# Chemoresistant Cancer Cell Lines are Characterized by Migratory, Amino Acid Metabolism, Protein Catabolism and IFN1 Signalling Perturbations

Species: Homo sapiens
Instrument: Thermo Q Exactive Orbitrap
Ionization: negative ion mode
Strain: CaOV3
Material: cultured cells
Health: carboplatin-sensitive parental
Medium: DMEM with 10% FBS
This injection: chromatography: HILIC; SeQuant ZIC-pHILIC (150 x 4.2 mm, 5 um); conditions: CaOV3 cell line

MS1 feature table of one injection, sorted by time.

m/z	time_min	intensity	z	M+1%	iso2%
784.512	3.05	8.4e5	1	64	-
900.560	3.05	6.7e5	1	58	-
950.574	3.05	6.1e5	-	-	-
825.560	3.05	5.5e5	-	-	-
887.562	3.06	3.7e6	1	45	26
786.527	3.06	3.4e6	1	55	-
859.531	3.06	2.7e6	1	49	-
910.578	3.06	1.8e6	1	70	45
138.860	3.06	1.8e6	-	-	-
857.516	3.06	1.4e6	1	47	-
812.542	3.06	1.1e6	1	37	-
569.441	3.06	1.1e6	1	38	-
810.528	3.06	1.1e6	1	67	-
489.278	3.06	9.9e5	1	31	-
881.515	3.06	9.8e5	-	-	-
284.719	3.06	9.3e5	-	-	-
203.869	3.06	9.3e5	-	-	-
831.504	3.06	8.7e5	-	-	-
365.731	3.06	7.9e5	-	-	-
913.583	3.06	7.7e5	1	60	-
808.510	3.06	7.3e5	-	-	-
258.121	3.06	7.2e5	-	-	-
907.532	3.06	6.8e5	-	-	-
848.545	3.06	5.4e5	-	-	-
883.532	3.08	3.8e6	1	60	-
861.547	3.08	3.1e6	1	49	18
833.517	3.08	3.0e6	1	76	-
788.538	3.08	2.0e6	1	36	-
758.496	3.08	1.8e6	1	34	-
909.552	3.08	1.5e6	-	-	-
904.590	3.08	1.4e6	1	50	-
926.572	3.08	1.4e6	1	54	-
449.249	3.08	1.1e6	-	-	-
928.588	3.08	8.6e5	-	-	-
876.559	3.08	8.0e5	-	-	-
807.502	3.08	7.4e5	-	-	-
805.486	3.08	7.4e5	-	-	-
902.575	3.08	7.0e5	1	92	-
392.760	3.08	7.0e5	2	65	-
882.530	3.08	6.5e5	-	-	-
732.481	3.08	6.5e5	-	-	-
564.344	3.08	5.6e5	-	-	-
838.557	3.08	5.3e5	-	-	-
266.119	3.09	1.9e6	2	26	-
760.511	3.09	1.7e6	1	39	-
284.217	3.09	1.2e6	-	-	-
915.597	3.09	1.0e6	1	72	-
832.509	3.09	8.3e5	-	-	-
365.341	3.11	2.7e6	-	-	-
401.199	3.11	5.8e5	-	-	-
662.111	3.11	5.7e5	-	-	-
399.311	3.12	1.6e6	-	-	-
488.967	3.12	9.1e5	-	-	-
777.516	3.12	5.7e5	1	70	-
465.290	3.14	2.2e6	-	-	-
421.225	3.14	9.0e5	-	-	-
374.731	3.14	8.9e5	-	-	-
259.111	3.15	4.5e6	-	-	-
301.767	3.15	1.8e6	-	-	-
470.095	3.15	1.4e6	-	-	-
394.695	3.15	7.8e5	-	-	-
309.279	3.17	3.5e6	1	31	-
274.627	3.17	1.3e6	-	-	-
307.263	3.18	2.3e6	-	-	-
472.093	3.18	1.9e6	-	-	-
297.279	3.18	1.8e6	-	-	-
717.480	3.18	1.4e6	-	-	-
325.275	3.18	8.3e5	-	-	-
221.789	3.18	7.6e5	-	-	-
96.960	3.18	7.3e5	-	-	-
303.765	3.20	2.8e6	-	-	-
655.420	3.20	1.7e6	-	-	-
333.279	3.20	1.3e6	-	-	-
303.233	3.21	3.1e6	-	-	-
772.525	3.21	2.8e6	-	-	-
337.310	3.21	1.3e6	-	-	-
372.196	3.21	1.1e6	-	-	-
369.291	3.21	1.1e6	-	-	-
221.811	3.21	7.4e5	-	-	-
336.326	3.23	4.2e6	1	25	-
280.236	3.23	1.8e6	-	-	-
842.555	3.23	1.8e6	-	-	-
321.242	3.23	1.7e6	-	-	-
762.504	3.23	1.6e6	-	-	-
353.199	3.23	1.5e6	-	-	-
339.326	3.23	1.4e6	-	-	-
354.246	3.23	1.3e6	-	-	-
403.305	3.26	5.0e6	-	-	-
639.555	3.26	3.8e6	1	45	-
270.252	3.26	3.5e6	-	-	-
305.248	3.26	2.8e6	-	-	-
344.166	3.26	1.9e6	-	-	-
509.287	3.26	1.8e6	-	-	-
295.263	3.26	1.4e6	-	-	-
326.187	3.27	4.8e6	-	-	-
790.524	3.27	4.8e6	1	45	-
845.574	3.27	2.2e6	-	-	-
298.247	3.27	2.1e6	-	-	-
640.398	3.27	2.0e6	-	-	-
394.280	3.27	1.5e6	-	-	-
427.970	3.27	1.4e6	-	-	-
748.525	3.29	4.8e6	-	-	-
630.484	3.29	3.7e6	-	-	-
611.524	3.29	3.6e6	-	-	-
746.511	3.29	3.2e6	-	-	-
722.510	3.29	2.8e6	1	67	-
312.299	3.29	2.7e6	-	-	-
788.523	3.29	2.4e6	-	-	-
868.568	3.29	2.1e6	-	-	-
725.593	3.29	1.5e6	-	-	-
255.277	3.30	5.2e6	-	-	-
794.548	3.30	2.2e6	-	-	-
714.506	3.30	2.0e6	-	-	-
189.104	3.30	1.7e6	-	-	-
765.517	3.32	2.8e6	-	-	-
254.221	3.32	2.7e6	-	-	-
658.515	3.32	2.6e6	-	-	-
599.524	3.32	2.1e6	-	-	-
419.321	3.32	1.6e6	-	-	-
249.185	3.32	1.6e6	-	-	-
1088.841	3.32	1.6e6	-	-	-
281.124	3.32	1.5e6	-	-	-
404.309	3.32	1.5e6	-	-	-
393.277	3.33	5.0e6	-	-	-
742.537	3.33	4.4e6	-	-	-
750.539	3.33	2.1e6	-	-	-
229.207	3.33	1.8e6	-	-	-
293.644	3.33	1.7e6	-	-	-
431.338	3.33	1.7e6	-	-	-
766.529	3.35	3.2e6	-	-	-
359.306	3.35	2.4e6	-	-	-
583.493	3.35	2.2e6	-	-	-
376.314	3.35	1.7e6	-	-	-
732.550	3.35	1.4e6	-	-	-
355.284	3.35	1.4e6	-	-	-
299.259	3.36	4.7e6	-	-	-
437.248	3.36	3.7e6	-	-	-
689.582	3.36	3.5e6	-	-	-
764.513	3.38	4.6e6	-	-	-
847.587	3.38	3.7e6	-	-	-
295.227	3.38	2.9e6	-	-	-
724.524	3.38	1.7e6	-	-	-
239.200	3.38	1.6e6	-	-	-
429.080	3.38	1.6e6	-	-	-
793.542	3.39	4.9e6	-	-	-
844.568	3.39	4.2e6	-	-	-
365.245	3.39	3.8e6	-	-	-
248.079	3.39	3.7e6	-	-	-
267.233	3.39	2.4e6	-	-	-
550.452	3.39	2.1e6	-	-	-
337.053	3.39	2.1e6	-	-	-
821.572	3.41	4.5e6	-	-	-
223.170	3.41	4.1e6	-	-	-
723.594	3.41	3.6e6	1	60	-
761.547	3.41	2.8e6	-	-	-
242.220	3.41	2.3e6	-	-	-
372.301	3.41	1.9e6	-	-	-
870.582	3.41	1.9e6	-	-	-
607.421	3.41	1.7e6	-	-	-
114.936	3.41	1.2e6	-	-	-
199.133	3.42	3.9e6	-	-	-
536.436	3.42	3.5e6	2	102	-
221.154	3.42	3.2e6	-	-	-
192.130	3.42	2.8e6	-	-	-
269.212	3.44	5.0e6	-	-	-
375.273	3.44	3.9e6	-	-	-
371.278	3.44	2.9e6	-	-	-
376.250	3.44	2.8e6	-	-	-
555.462	3.44	2.7e6	-	-	-
299.201	3.44	2.1e6	-	-	-
767.534	3.44	1.4e6	-	-	-
529.446	3.45	5.0e6	-	-	-
255.189	3.45	4.7e6	-	-	-
760.546	3.45	3.8e6	-	-	-
449.215	3.45	2.6e6	-	-	-
474.227	3.45	2.4e6	-	-	-
743.540	3.45	2.2e6	-	-	-
538.148	3.45	1.8e6	-	-	-
309.172	3.45	1.7e6	-	-	-
96.325	3.45	1.2e6	-	-	-
255.283	3.47	4.7e6	-	-	-
301.217	3.47	2.5e6	-	-	-
483.193	3.47	2.1e6	-	-	-
301.237	3.47	1.9e6	-	-	-
694.566	3.47	1.8e6	-	-	-
92.067	3.47	1.4e6	-	-	-
239.128	3.48	4.7e6	-	-	-
205.159	3.48	3.3e6	-	-	-
667.531	3.48	2.4e6	-	-	-
522.420	3.48	2.4e6	2	73	-
236.105	3.48	1.9e6	-	-	-
219.186	3.48	1.4e6	-	-	-
572.125	3.48	1.2e6	-	-	-
96.970	3.48	1.1e6	-	-	-
236.610	3.50	2.8e6	-	-	-
763.558	3.50	2.4e6	-	-	-
244.137	3.50	1.4e6	-	-	-
227.213	3.51	1.8e6	-	-	-
677.496	3.51	1.4e6	-	-	-
191.136	3.53	2.7e6	-	-	-
